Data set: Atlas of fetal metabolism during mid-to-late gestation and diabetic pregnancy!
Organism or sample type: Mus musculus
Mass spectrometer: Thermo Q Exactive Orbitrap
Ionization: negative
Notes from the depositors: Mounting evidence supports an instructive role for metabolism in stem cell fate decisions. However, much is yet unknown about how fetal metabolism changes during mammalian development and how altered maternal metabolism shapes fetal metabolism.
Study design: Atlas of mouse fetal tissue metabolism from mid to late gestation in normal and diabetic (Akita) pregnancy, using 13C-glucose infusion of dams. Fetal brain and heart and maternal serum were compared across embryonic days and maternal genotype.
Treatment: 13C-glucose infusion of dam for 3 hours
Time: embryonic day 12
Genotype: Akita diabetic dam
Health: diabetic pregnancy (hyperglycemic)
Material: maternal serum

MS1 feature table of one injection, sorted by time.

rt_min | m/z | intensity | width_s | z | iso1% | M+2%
9.52 | 110.0074 | 3.6e5 | 18 | - | - | -
9.52 | 156.5419 | 3.3e5 | 15 | - | - | -
9.52 | 329.0723 | 2.9e5 | 19 | - | - | -
9.52 | 164.0248 | 2.4e5 | 27 | - | - | -
9.52 | 172.9962 | 2.3e5 | 36 | - | - | -
9.52 | 173.9939 | 1.1e5 | 38 | - | - | -
9.57 | 291.0078 | 4.6e5 | 24 | - | - | -
9.57 | 268.0538 | 4.0e5 | 24 | - | - | -
9.57 | 156.0316 | 3.0e5 | 21 | - | - | -
9.57 | 354.9920 | 3.0e5 | 40 | - | - | -
9.57 | 352.0131 | 3.0e5 | 30 | - | - | -
9.57 | 157.0425 | 2.5e5 | 12 | - | - | -
9.57 | 173.4953 | 1.9e5 | 34 | - | - | -
9.57 | 163.9957 | 1.9e5 | 28 | - | - | -
9.57 | 91.2421 | 1.8e5 | 34 | - | - | -
9.57 | 86.0222 | 1.4e5 | 18 | - | - | -
9.57 | 128.0179 | 1.2e5 | 27 | - | - | -
9.57 | 247.5166 | 1.2e5 | 24 | - | - | -
9.57 | 124.0229 | 8.7e4 | 21 | - | - | -
9.61 | 497.0417 | 5.6e5 | 27 | - | - | -
9.61 | 144.9912 | 5.6e5 | 15 | - | - | -
9.61 | 156.0064 | 5.2e5 | 18 | - | - | -
9.61 | 156.0265 | 4.9e5 | 30 | - | - | -
9.61 | 212.9815 | 4.3e5 | 15 | - | - | -
9.61 | 347.9996 | 4.3e5 | 27 | - | - | -
9.61 | 703.1174 | 4.3e5 | 21 | 1 | 41 | -
9.61 | 145.0243 | 3.0e5 | 12 | - | - | -
9.61 | 157.0601 | 2.3e5 | 21 | - | - | -
9.61 | 248.0172 | 2.2e5 | 21 | - | - | -
9.61 | 123.0263 | 1.7e5 | 18 | - | - | -
9.61 | 75.4418 | 1.4e5 | 30 | - | - | -
9.61 | 99.6928 | 1.3e5 | 12 | - | - | -
9.67 | 173.0914 | 5.3e5 | 18 | - | - | -
9.67 | 201.0864 | 4.9e5 | 21 | - | - | -
9.67 | 88.0382 | 4.7e5 | 21 | - | - | -
9.67 | 231.0608 | 4.4e5 | 15 | - | - | -
9.67 | 132.0285 | 4.2e5 | 18 | - | - | -
9.67 | 158.0442 | 3.7e5 | 18 | - | - | -
9.67 | 86.0230 | 3.6e5 | 15 | - | - | -
9.67 | 277.0667 | 3.5e5 | 18 | - | - | -
9.67 | 426.9709 | 3.4e5 | 18 | - | - | -
9.67 | 100.0386 | 3.0e5 | 18 | - | - | -
9.67 | 243.5064 | 2.9e5 | 24 | - | - | -
9.67 | 175.9935 | 2.6e5 | 18 | - | - | -
9.67 | 605.3041 | 2.5e5 | 15 | - | - | -
9.67 | 173.0550 | 2.4e5 | 15 | - | - | -
9.67 | 744.0235 | 2.3e5 | 24 | - | - | -
9.67 | 315.1111 | 2.3e5 | 27 | - | - | -
9.67 | 157.0964 | 2.2e5 | 18 | - | - | -
9.67 | 99.6941 | 2.0e5 | 12 | - | - | -
9.67 | 157.0409 | 2.0e5 | 27 | - | - | -
9.67 | 222.9848 | 1.9e5 | 18 | - | - | -
9.67 | 102.0180 | 1.8e5 | 18 | - | - | -
9.67 | 757.9989 | 1.7e5 | 15 | - | - | -
9.67 | 176.9918 | 1.3e5 | 21 | - | - | -
9.71 | 291.0415 | 5.8e5 | 24 | - | - | -
9.71 | 312.9104 | 5.5e5 | 34 | - | - | -
9.71 | 145.0426 | 4.8e5 | 21 | - | - | -
9.71 | 116.0336 | 4.8e5 | 18 | - | - | -
9.71 | 145.5350 | 4.3e5 | 15 | - | - | -
9.71 | 291.0022 | 2.8e5 | 15 | - | - | -
9.71 | 215.0659 | 2.7e5 | 24 | - | - | -
9.71 | 145.0483 | 2.6e5 | 12 | - | - | -
9.71 | 496.0416 | 2.6e5 | 34 | - | - | -
9.71 | 203.1023 | 2.3e5 | 30 | - | - | -
9.71 | 145.0599 | 2.2e5 | 18 | - | - | -
9.71 | 159.1122 | 2.0e5 | 27 | - | - | -
9.71 | 123.5400 | 1.9e5 | 9 | - | - | -
9.71 | 123.0776 | 1.8e5 | 15 | - | - | -
9.71 | 182.9669 | 1.6e5 | 18 | - | - | -
9.71 | 495.0393 | 1.6e5 | 24 | - | - | -
9.71 | 73.0214 | 1.5e5 | 24 | - | - | -
9.71 | 233.0766 | 1.4e5 | 18 | - | - | -
9.71 | 217.0816 | 1.1e5 | 15 | - | - | -
9.71 | 182.9353 | 1.1e5 | 65 | - | - | -
9.76 | 87.0303 | 1.3e5 | 12 | - | - | -
9.76 | 245.0771 | 1.1e5 | 15 | - | - | -
9.76 | 138.0180 | 9.9e4 | 419 | - | - | -
9.76 | 101.0227 | 7.9e4 | 69 | - | - | -
9.81 | 145.0164 | 5.5e5 | 24 | - | - | -
9.81 | 185.9976 | 1.2e5 | 13 | - | - | -
9.81 | 636.0825 | 9.8e4 | 19 | - | - | -
9.87 | 182.8962 | 1.1e5 | 16 | - | - | -
9.87 | 95.9785 | 1.0e5 | 406 | - | - | -
9.87 | 182.9537 | 8.8e4 | 13 | - | - | -
9.92 | 184.9839 | 1.0e5 | 29 | - | - | -
9.92 | 274.1396 | 9.6e4 | 13 | - | - | -
9.92 | 118.9969 | 9.4e4 | 19 | - | - | -
9.92 | 112.0499 | 4.9e4 | 397 | - | - | -
9.98 | 133.0504 | 1.1e5 | 409 | - | - | -
9.98 | 725.0926 | 4.7e4 | 13 | - | - | -
9.98 | 145.1216 | 4.1e4 | 142 | - | - | -
9.98 | 149.0075 | 3.8e4 | 16 | - | - | -
9.98 | 117.0540 | 2.4e4 | 387 | - | - | -
10.03 | 431.0141 | 1.7e5 | 16 | - | - | -
10.03 | 201.1342 | 1.2e5 | 16 | - | - | -
10.03 | 449.0246 | 1.2e5 | 16 | - | - | -
10.03 | 168.9796 | 9.1e4 | 16 | - | - | -
10.03 | 411.0405 | 8.6e4 | 16 | - | - | -
10.03 | 341.9976 | 7.6e4 | 16 | - | - | -
